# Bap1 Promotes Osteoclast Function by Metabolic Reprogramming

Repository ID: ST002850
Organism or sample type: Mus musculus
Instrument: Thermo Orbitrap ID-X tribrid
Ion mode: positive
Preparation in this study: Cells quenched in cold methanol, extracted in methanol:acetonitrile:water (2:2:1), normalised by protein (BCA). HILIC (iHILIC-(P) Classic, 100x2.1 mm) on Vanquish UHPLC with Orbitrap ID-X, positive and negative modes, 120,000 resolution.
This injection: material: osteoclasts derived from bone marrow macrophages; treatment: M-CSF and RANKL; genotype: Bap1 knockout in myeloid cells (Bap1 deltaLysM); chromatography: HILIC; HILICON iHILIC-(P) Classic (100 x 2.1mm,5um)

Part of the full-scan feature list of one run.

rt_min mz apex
5.40 128.082 9.6e3
5.40 267.159 5.7e3
5.43 385.219 4.1e4
5.43 232.082 2.8e4
5.43 261.054 1.1e4
5.45 286.140 6.4e4
5.45 252.035 5.7e4
5.45 133.063 2.6e4
5.45 438.155 1.9e4
5.45 213.095 9.8e3
5.48 148.004 1.1e5
5.48 523.048 7.6e4
5.48 251.028 4.7e4
5.48 759.608 4.4e4
5.48 648.063 4.4e4
5.48 727.360 3.4e4
5.48 137.082 3.4e4
5.48 768.623 2.8e4
5.48 110.007 2.2e4
5.48 727.696 2.1e4
5.48 273.019 1.8e4
5.48 830.628 1.7e4
5.48 290.081 1.7e4
5.48 230.122 1.3e4
5.48 127.087 1.2e4
5.48 381.146 1.2e4
5.48 214.099 1.1e4
5.51 697.101 1.3e5
5.51 768.122 9.5e4
5.51 143.049 9.0e4
5.51 398.033 7.8e4
5.51 813.603 6.9e4
5.51 822.116 5.3e4
5.51 893.136 5.1e4
5.51 69.564 5.0e4
5.51 643.108 4.7e4
5.51 69.565 4.7e4
5.51 505.058 4.6e4
5.51 134.081 3.7e4
5.51 884.623 3.7e4
5.51 375.235 3.5e4
5.51 822.617 2.5e4
5.51 112.076 2.2e4
5.51 393.078 2.1e4
5.51 247.048 2.1e4
5.51 775.073 2.1e4
5.51 525.044 2.1e4
5.51 634.596 7.2e3
5.54 127.019 1.1e5
5.54 126.027 7.1e4
5.54 120.067 6.3e4
5.54 689.090 5.9e4
5.54 773.077 5.5e4
5.54 126.016 4.0e4
5.54 251.046 2.6e4
5.54 699.579 2.3e4
5.54 755.088 2.2e4
5.57 126.026 1.1e5
5.57 620.125 1.0e5
5.57 245.080 1.0e5
5.57 745.139 9.0e4
5.57 387.089 5.3e4
5.57 504.286 5.1e4
5.57 390.108 3.2e4
5.57 126.029 3.1e4
5.57 126.030 2.9e4
5.57 126.033 2.8e4
5.57 228.098 2.3e4
5.57 126.013 2.0e4
5.57 377.048 1.5e4
5.60 168.077 9.7e4
5.60 129.066 6.3e4
5.60 222.097 4.0e4
5.60 359.204 2.7e4
5.60 121.966 2.3e4
5.60 152.082 2.0e4
5.63 268.103 9.9e4
5.63 415.212 6.3e4
5.63 432.238 5.0e4
5.63 188.103 4.4e4
5.63 158.154 3.4e4
5.63 102.056 1.6e4
5.63 111.092 1.5e4
5.66 384.150 1.2e5
5.66 348.094 4.3e4
5.66 378.224 3.3e4
5.66 134.071 2.2e4
5.66 204.087 2.2e4
5.66 88.076 1.5e4
5.66 139.095 1.5e4
5.66 203.086 1.2e4
5.68 278.160 1.2e5
5.68 186.124 1.0e5
5.68 87.018 7.9e4
5.68 495.067 7.6e4
5.68 637.136 7.1e4
5.68 87.017 6.9e4
5.68 541.148 6.7e4
5.68 517.121 6.1e4
5.68 366.140 4.1e4
5.68 142.086 3.8e4
5.68 374.067 3.6e4
5.68 119.035 3.1e4
5.68 77.237 3.1e4
5.68 260.197 2.7e4
5.68 531.407 2.6e4
5.68 113.071 2.1e4
5.68 145.985 1.9e4
5.68 159.113 1.8e4
5.68 91.054 1.7e4
5.71 497.277 1.1e5
5.71 123.055 1.1e5
5.71 229.118 1.1e5
5.71 295.059 1.0e5
5.71 348.054 8.6e4
5.71 176.093 8.1e4
5.71 362.113 5.0e4
5.71 174.087 4.9e4
5.71 717.116 4.8e4
5.71 348.097 3.4e4
5.71 348.103 2.6e4
5.71 452.044 2.3e4
5.71 276.196 1.9e4
5.71 677.243 1.6e4
5.71 138.055 1.5e4
5.71 252.144 1.5e4
5.71 112.087 1.4e4
5.71 257.150 1.3e4
5.71 111.080 1.1e4
5.74 104.071 1.3e5
5.74 348.090 9.5e4
5.74 673.171 7.9e4
5.74 86.060 5.2e4
5.74 389.193 2.9e4
5.74 389.215 2.8e4
5.74 298.097 2.7e4
5.74 385.129 2.2e4
5.80 633.192 1.1e5
5.80 309.089 9.9e4
5.80 191.103 2.7e4
5.83 230.096 9.0e4
5.83 233.059 8.1e4
5.83 138.066 7.6e4
5.83 77.023 4.0e4
5.83 95.060 3.9e4
5.88 439.160 1.2e5
5.88 132.066 1.0e5
5.91 635.101 1.0e5
5.91 93.045 3.9e4
5.91 72.055 2.5e4
5.94 184.073 1.3e5
5.94 115.050 8.8e4
5.94 259.107 8.7e4
5.94 343.165 6.2e4
5.94 131.624 4.1e4
5.94 87.079 3.3e4
5.94 185.165 2.5e4
5.97 92.016 1.0e5
5.97 361.087 9.3e4
5.97 112.023 6.8e4
5.97 132.091 6.2e4
5.97 520.249 6.1e4
5.97 132.030 5.0e4
5.97 132.060 4.8e4
6.02 90.055 1.0e5
6.02 83.060 8.4e4
6.02 93.040 3.8e4
6.05 282.120 1.2e5
6.05 336.087 8.8e4
6.08 743.086 6.8e4
6.11 135.048 9.5e4
6.11 87.055 8.5e4
6.14 217.129 1.4e5
6.14 73.791 1.2e5
6.14 73.790 1.1e5
6.14 686.099 1.0e5
6.14 282.064 9.6e4
6.14 242.077 9.5e4
6.14 542.069 3.9e4
6.14 332.562 3.8e4
6.14 162.076 3.7e4
6.14 169.058 2.1e4
6.14 724.083 1.9e4
6.14 172.116 1.3e4
6.17 148.073 7.5e4
6.17 147.081 7.2e4
6.17 219.097 6.3e4
6.17 150.112 6.1e4
6.17 130.054 3.9e4
6.17 473.120 3.1e4
6.17 274.069 3.1e4
6.17 131.047 2.0e4
6.17 358.164 1.3e4
6.17 80.049 9.4e3
6.20 306.130 6.8e4
6.20 173.479 5.1e4
6.20 331.125 3.7e4
6.20 189.123 3.7e4
6.20 127.039 2.4e4
6.20 128.082 1.9e4
6.20 192.032 1.8e4
6.20 357.225 1.6e4
6.20 819.151 1.4e4
6.20 147.085 8.7e3
6.23 360.150 6.4e4
6.23 365.105 5.5e4
6.23 427.140 2.2e4
6.23 325.113 1.8e4
6.26 541.298 1.2e5
6.26 168.044 8.4e4
6.26 72.044 5.1e4
6.26 173.021 4.8e4
6.26 235.093 3.6e4
6.26 569.313 3.6e4
6.26 432.171 2.1e4
6.26 141.113 1.3e4
6.26 190.119 9.5e3
6.26 180.138 6.8e3
6.29 405.209 1.4e5
6.29 194.085 7.5e4
6.29 117.066 4.7e4
6.29 214.091 4.6e4
6.29 339.108 3.7e4
6.29 393.162 3.3e4
6.29 274.103 3.0e4
6.29 160.108 2.2e4
6.29 69.033 1.9e4
6.29 138.066 1.8e4
6.29 114.091 1.7e4
6.29 349.074 1.5e4
6.29 396.223 1.4e4
6.29 301.143 1.3e4
6.29 351.041 1.1e4
6.29 204.123 1.1e4
6.29 145.097 1.0e4
6.29 252.053 1.0e4
6.29 181.122 9.9e3
6.29 193.003 9.1e3
6.29 472.265 8.0e3
6.32 97.028 1.3e5
6.32 184.078 8.3e4
6.32 206.055 6.3e4
6.32 184.080 4.4e4
6.32 458.081 3.6e4
6.32 112.051 3.3e4
6.32 184.081 2.8e4
6.32 165.113 1.9e4
6.32 348.177 1.6e4
6.32 365.113 1.5e4
6.32 178.123 1.5e4
6.32 128.071 1.2e4
6.32 170.092 7.8e3
6.35 400.075 1.3e5
6.35 76.039 1.0e5
6.35 184.069 8.5e4
6.35 268.104 7.6e4
6.35 213.016 5.6e4
6.35 125.000 5.6e4
6.35 86.096 5.4e4
6.35 116.071 4.8e4
6.35 185.070 4.1e4
6.35 738.127 4.0e4
6.35 530.091 4.0e4
6.35 104.037 3.7e4
6.35 497.057 2.9e4
6.35 832.145 2.8e4
6.35 166.097 2.3e4
6.35 184.083 2.2e4
6.35 239.149 1.9e4
6.35 412.113 1.7e4
6.35 342.070 1.6e4
6.35 176.103 1.6e4
6.35 480.078 1.5e4
6.35 113.107 1.4e4
6.35 166.086 1.3e4
6.35 111.080 1.2e4
6.35 854.127 9.3e3
6.35 115.070 8.4e3
6.35 125.090 8.3e3
6.35 225.135 8.1e3
6.35 141.091 7.2e3
6.38 146.980 1.4e5
6.38 649.079 1.1e5
6.38 118.086 1.0e5
6.38 347.025 9.3e4
6.38 430.086 9.0e4
6.38 184.070 8.2e4
6.38 345.106 7.9e4
6.38 213.098 7.0e4
6.38 176.093 5.7e4
6.38 99.055 4.7e4
6.38 231.098 4.5e4
6.38 666.105 4.1e4
6.38 207.124 3.4e4
6.38 323.145 3.4e4
6.38 247.167 3.1e4
6.38 118.123 3.0e4
6.38 671.061 2.8e4
6.38 266.123 2.6e4
6.38 286.151 2.1e4
6.38 284.149 2.1e4
6.38 400.244 2.1e4
6.38 450.058 1.8e4
6.38 118.065 1.8e4
6.38 326.041 1.6e4
6.38 227.066 1.4e4
6.38 263.050 1.3e4
6.38 167.082 1.1e4
6.38 149.071 9.1e3
6.38 369.007 8.7e3
6.38 120.102 8.5e3
6.38 531.136 8.1e3
6.41 271.104 1.2e5
6.41 116.143 8.1e4
6.41 101.060 2.7e4
6.41 262.140 2.0e4
6.41 304.161 1.8e4
6.41 126.066 1.6e4
6.41 384.115 1.6e4
6.41 568.076 1.4e4
6.41 190.107 1.3e4
6.41 153.091 6.5e3
6.44 130.061 3.4e4
6.44 188.055 3.4e4
6.44 255.064 3.1e4
6.44 120.066 2.6e4
6.44 106.053 2.1e4
6.44 482.175 1.6e4
6.44 222.149 1.5e4
6.44 110.060 1.4e4
6.44 84.056 1.1e4
6.44 264.047 8.6e3
6.44 109.101 8.6e3
6.47 540.099 7.0e4
6.47 395.161 3.4e4
6.47 263.054 1.4e4
6.47 365.207 1.2e4
6.47 302.064 1.1e4
6.47 234.206 7.5e3
6.50 399.129 1.1e5
6.50 194.102 5.1e4
6.50 427.151 3.7e4
6.50 234.077 2.5e4
6.50 195.003 2.4e4
6.50 204.111 2.2e4
6.50 175.119 1.3e4
6.50 359.193 1.1e4
6.50 242.059 1.0e4
6.50 328.125 8.7e3
6.50 100.112 7.7e3
6.50 387.199 7.0e3
6.50 154.086 6.5e3
6.50 349.118 6.0e3
6.53 98.984 1.4e5
6.53 351.097 6.1e4
6.53 276.119 5.0e4
6.53 132.102 4.2e4
6.53 241.049 2.8e4
6.53 216.070 1.9e4
6.53 123.067 1.8e4
6.53 428.261 1.7e4
6.53 254.019 1.7e4
6.53 84.081 1.4e4
6.53 98.060 1.0e4
6.53 546.203 8.6e3
6.56 361.183 3.3e4
6.56 279.150 2.7e4
6.56 227.187 2.0e4
6.56 242.042 2.0e4
6.56 270.064 1.9e4
6.56 951.154 1.7e4
6.56 275.135 1.5e4
6.56 282.035 1.2e4
6.56 246.079 1.1e4
6.56 135.067 8.9e3
6.56 150.091 8.5e3
6.56 163.098 6.8e3
6.56 269.107 5.2e3
6.59 389.112 2.9e4
6.59 282.064 2.3e4
6.59 126.055 2.1e4
6.59 597.726 2.0e4
6.59 152.071 1.6e4
6.59 252.108 1.0e4
6.59 291.119 8.9e3
6.59 146.081 8.4e3
6.59 182.190 8.2e3
6.62 227.114 1.3e5
6.62 336.894 6.4e4
6.62 438.842 1.7e4
6.62 106.052 1.7e4
6.62 531.864 1.4e4
6.62 144.066 1.2e4
6.62 203.007 9.8e3
6.62 331.111 8.7e3
6.62 100.039 7.5e3
6.62 212.128 6.9e3
6.62 210.087 6.8e3
6.62 358.876 6.5e3
6.62 176.961 5.4e3
